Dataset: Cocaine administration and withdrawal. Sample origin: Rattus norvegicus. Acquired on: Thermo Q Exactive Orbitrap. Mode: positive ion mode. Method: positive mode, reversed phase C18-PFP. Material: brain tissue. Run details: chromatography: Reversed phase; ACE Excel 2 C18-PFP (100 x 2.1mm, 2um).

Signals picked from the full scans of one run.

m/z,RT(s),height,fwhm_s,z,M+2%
178.2,37,1.7e5,4,-,-
213.2,38,4.4e5,1,-,-
84.1,38,3.0e5,1,-,-
197.2,38,2.3e5,1,-,-
100.1,38,1.9e5,1,-,-
175.2,38,8.0e6,1,1,-
156.1,38,1.8e6,2,1,-
170.2,38,3.1e5,1,-,-
266.2,38,3.0e5,1,-,-
252.9,38,1.6e5,3,-,-
104.2,39,2.0e7,1,1,3
224.1,39,6.4e5,1,1,-
243.0,39,2.7e5,3,-,-
151.0,39,5.3e5,2,-,-
215.0,39,3.0e5,2,-,-
133.2,39,2.0e5,1,-,-
90.1,39,1.8e7,2,1,-
184.1,39,7.6e5,1,-,-
216.1,39,5.9e5,2,1,-
179.0,39,3.0e5,2,-,-
276.3,39,2.5e5,2,-,-
134.2,39,1.6e5,2,-,-
277.0,40,8.7e5,2,1,-
270.0,40,4.6e5,2,1,8
209.0,40,2.0e5,2,1,-
148.1,40,1.1e7,2,1,3
258.2,40,4.4e6,2,1,3
162.2,40,3.8e6,2,1,-
120.1,40,2.4e6,2,-,-
306.9,40,3.1e5,2,1,-
132.2,40,2.7e5,2,-,-
299.9,40,1.8e5,3,-,-
294.8,40,1.7e5,1,-,-
334.8,40,4.9e5,2,1,-
327.7,40,3.1e5,2,1,16
291.2,40,1.8e5,2,1,-
198.1,41,8.0e5,3,1,6
252.1,41,5.9e5,3,-,-
121.2,41,4.9e5,2,1,-
265.2,41,1.6e5,2,-,-
170.1,41,4.4e5,3,1,6
169.2,41,3.6e5,3,-,-
248.1,41,1.8e5,2,-,-
350.0,41,1.7e5,2,1,14
166.1,41,1.3e6,2,1,7
285.9,41,9.6e5,2,1,6
278.9,41,9.2e5,2,1,6
118.2,42,8.9e5,2,1,-
205.2,42,4.2e5,3,1,-
285.2,42,2.0e5,2,-,-
99.1,42,2.2e5,2,-,-
146.2,43,6.5e5,2,-,-
310.1,43,5.7e5,2,1,-
440.8,43,5.3e5,2,1,6
191.0,43,5.0e5,2,1,-
282.1,43,4.0e5,2,1,13
782.7,43,3.7e5,2,1,14
222.1,43,3.3e5,5,1,-
173.1,43,2.9e5,2,-,-
514.9,43,2.5e5,2,1,-
93.1,43,1.7e7,6,1,1
111.0,43,1.5e6,6,1,-
684.8,43,6.7e5,2,1,9
153.0,43,4.0e5,2,-,-
127.1,43,3.8e5,2,1,14
175.2,43,1.7e5,3,-,-
185.0,43,2.6e6,4,1,-
104.2,43,2.2e6,2,1,-
110.2,43,1.9e6,6,-,-
124.9,43,1.0e6,6,-,-
360.0,43,7.3e5,3,1,4
701.8,43,4.0e5,2,1,-
203.2,44,1.8e6,2,1,-
157.1,44,1.2e6,2,1,-
162.2,44,4.9e5,2,-,-
116.1,44,3.7e7,2,1,-
207.7,44,8.2e5,2,1,-
457.9,44,4.8e5,2,1,9
230.9,45,3.0e6,2,1,1
176.1,45,2.1e5,3,-,-
272.0,47,1.4e6,2,1,3
508.8,47,5.1e5,2,1,-
525.7,47,4.0e5,2,1,7
198.1,48,3.9e5,4,1,-
175.2,49,1.2e6,2,-,-
758.8,49,2.0e5,3,1,11
522.0,49,1.3e6,2,1,7
504.7,49,3.4e5,2,1,-
486.7,49,2.9e5,2,1,10
168.1,49,2.8e5,2,-,-
145.2,50,2.1e5,11,-,-
306.1,50,2.0e5,2,1,-
176.2,50,9.2e5,2,1,-
255.1,51,2.7e6,2,1,2
135.1,52,1.5e5,3,-,-
150.1,52,1.2e6,2,1,21
683.9,53,1.1e6,2,1,9
666.9,53,8.1e5,2,1,9
228.1,53,4.0e5,2,1,3
666.2,53,1.5e5,2,-,-
